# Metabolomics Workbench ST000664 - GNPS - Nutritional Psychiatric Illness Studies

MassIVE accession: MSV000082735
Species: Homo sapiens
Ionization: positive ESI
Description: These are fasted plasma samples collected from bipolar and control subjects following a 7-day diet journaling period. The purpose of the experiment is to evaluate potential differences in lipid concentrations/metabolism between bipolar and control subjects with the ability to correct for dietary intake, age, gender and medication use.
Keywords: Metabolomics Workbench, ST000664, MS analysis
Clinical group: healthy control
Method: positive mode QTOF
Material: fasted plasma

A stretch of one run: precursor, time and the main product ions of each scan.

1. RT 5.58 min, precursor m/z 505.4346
ions <- data.frame(mz = c(59.0627, 195.0316, 505.4388),
  ab = c(999, 82, 464))

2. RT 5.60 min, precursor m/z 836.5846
ions <- data.frame(mz = c(184.0729, 651.5266, 778.5350, 836.5887),
  ab = c(117, 26, 999, 222))

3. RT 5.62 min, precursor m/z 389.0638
ions <- data.frame(mz = c(116.9684, 134.9791, 195.0359, 371.0534, 389.0663),
  ab = c(285, 36, 999, 187, 77))

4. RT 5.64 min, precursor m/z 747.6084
ions <- data.frame(mz = c(125.0027, 184.0736, 689.5582, 729.5773, 747.5997),
  ab = c(27, 669, 901, 54, 999))

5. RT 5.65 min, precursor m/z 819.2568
ions <- data.frame(mz = c(59.0632, 59.0782, 184.0716, 393.0358, 607.0246, 646.0277, 761.5775, 780.5384, 780.5650, 819.2544),
  ab = c(110, 19, 117, 9, 45, 23, 25, 25, 76, 999))

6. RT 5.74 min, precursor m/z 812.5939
ions <- data.frame(mz = c(184.0737, 627.5339, 752.5148, 754.5347, 812.5908),
  ab = c(194, 57, 22, 999, 599))

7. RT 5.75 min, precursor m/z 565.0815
ions <- data.frame(mz = c(116.9672, 195.0366, 252.9553, 268.9506, 329.0094, 353.0482, 371.0538, 565.0784),
  ab = c(31, 205, 21, 33, 110, 42, 999, 104))

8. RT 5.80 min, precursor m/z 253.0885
ions <- data.frame(mz = c(59.0629, 88.9369, 114.9522, 116.9681, 134.9783, 152.9892, 195.0361, 253.0901),
  ab = c(413, 27, 22, 625, 59, 25, 999, 107))

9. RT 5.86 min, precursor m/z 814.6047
ions <- data.frame(mz = c(184.0732, 756.5529, 814.6046),
  ab = c(136, 999, 171))

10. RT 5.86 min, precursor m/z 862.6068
ions <- data.frame(mz = c(184.0731, 252.2708, 264.2681, 282.2797, 490.4967, 502.4986, 504.5197, 520.5076, 538.5197, 682.5612, 802.5421, 804.5524, 844.6121),
  ab = c(126, 25, 300, 32, 30, 162, 22, 996, 153, 53, 39, 999, 994))

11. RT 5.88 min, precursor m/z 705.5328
ions <- data.frame(mz = c(125.0002, 184.0738, 185.0767, 186.0782, 687.5690),
  ab = c(36, 999, 385, 166, 53))

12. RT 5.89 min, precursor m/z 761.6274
ions <- data.frame(mz = c(184.0734, 703.5723, 761.6231),
  ab = c(310, 999, 129))

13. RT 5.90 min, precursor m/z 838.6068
ions <- data.frame(mz = c(184.0737, 780.5504, 838.6050),
  ab = c(122, 999, 131))

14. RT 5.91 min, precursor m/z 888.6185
ions <- data.frame(mz = c(184.0733, 627.5350, 628.5366, 830.5661, 888.6078),
  ab = c(98, 37, 217, 999, 177))

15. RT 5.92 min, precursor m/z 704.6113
ions <- data.frame(mz = c(86.0981, 125.0002, 184.0735, 185.0763, 686.5667, 702.3163),
  ab = c(30, 75, 999, 453, 134, 70))

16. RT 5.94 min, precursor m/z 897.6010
ions <- data.frame(mz = c(184.0736, 703.5731, 897.5997),
  ab = c(195, 999, 171))

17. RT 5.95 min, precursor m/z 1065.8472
ions <- data.frame(mz = c(184.0744, 542.4880, 666.4830, 703.5710, 725.5555, 726.5688, 1065.8448),
  ab = c(179, 38, 136, 999, 682, 54, 307))

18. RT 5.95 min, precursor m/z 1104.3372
ions <- data.frame(mz = c(184.0745, 542.4780, 666.4589, 666.4853, 667.4727, 703.5745, 704.5750, 725.5571, 725.6755, 726.5684, 780.5629, 794.5718, 802.5367, 1104.3335),
  ab = c(180, 48, 39, 130, 65, 999, 24, 943, 33, 94, 86, 23, 206, 450))

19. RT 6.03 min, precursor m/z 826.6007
ions <- data.frame(mz = c(184.0733, 768.5509, 826.5961),
  ab = c(160, 999, 322))

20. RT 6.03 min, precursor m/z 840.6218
ions <- data.frame(mz = c(184.0740, 782.5654, 840.6182),
  ab = c(117, 999, 142))

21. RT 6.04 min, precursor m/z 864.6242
ions <- data.frame(mz = c(184.0735, 806.5665, 864.6197),
  ab = c(111, 999, 149))

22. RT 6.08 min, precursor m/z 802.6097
ions <- data.frame(mz = c(184.0735, 619.4673, 743.4592, 744.5503),
  ab = c(155, 151, 154, 999))

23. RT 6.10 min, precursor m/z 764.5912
ions <- data.frame(mz = c(184.0736, 337.2748, 339.2876, 623.5014, 706.5367),
  ab = c(243, 21, 24, 479, 999))

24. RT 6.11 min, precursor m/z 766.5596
ions <- data.frame(mz = c(146.9813, 184.0734, 561.4855, 583.4682, 624.5063, 625.5079, 707.4619, 707.5375, 708.5440),
  ab = c(89, 272, 184, 763, 52, 235, 999, 54, 426))

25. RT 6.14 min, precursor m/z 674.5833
ions <- data.frame(mz = c(263.2326, 281.2476, 337.2672, 341.3070, 355.2820, 355.3004, 373.2955, 603.5333, 621.5454, 639.5541, 657.5591, 674.5828),
  ab = c(68, 108, 58, 307, 139, 54, 57, 115, 633, 999, 212, 209))

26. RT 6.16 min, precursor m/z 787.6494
ions <- data.frame(mz = c(184.0742, 185.0781, 478.3314, 727.5762, 729.5846),
  ab = c(323, 26, 20, 48, 999))

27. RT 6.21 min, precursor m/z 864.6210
ions <- data.frame(mz = c(184.0738, 806.5660, 864.6206),
  ab = c(113, 999, 114))

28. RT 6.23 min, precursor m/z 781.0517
ions <- data.frame(mz = c(86.0975, 125.0011, 184.0733, 185.0750, 478.3308, 516.5219, 534.5134, 550.3323, 597.4849, 623.5045, 645.4724, 652.9528, 680.4810, 695.4473, 696.4550, 721.4478, 732.5446, 732.5707, 733.5510, 733.5818, 754.5249, 754.5607, 755.5266, 755.5598, 769.4658, 770.4872, 781.0508),
  ab = c(24, 30, 999, 53, 40, 31, 20, 39, 22, 62, 36, 29, 26, 21, 24, 27, 70, 24, 78, 27, 102, 37, 60, 27, 54, 43, 524))

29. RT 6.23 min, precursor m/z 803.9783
ions <- data.frame(mz = c(125.0005, 184.0730, 185.0758, 621.4799, 745.4562, 745.4854, 745.5613, 758.5710, 780.5448, 782.5652, 783.5678, 784.5663),
  ab = c(24, 930, 88, 67, 21, 24, 35, 22, 23, 933, 999, 293))

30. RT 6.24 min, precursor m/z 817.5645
ions <- data.frame(mz = c(184.0732, 185.0775, 623.5013, 645.4809, 646.4816, 758.5646, 759.5688, 769.4697, 806.5662, 807.5675, 808.5748, 809.5737, 810.5789, 811.5892),
  ab = c(400, 52, 20, 169, 24, 48, 579, 185, 999, 200, 211, 194, 80, 24))
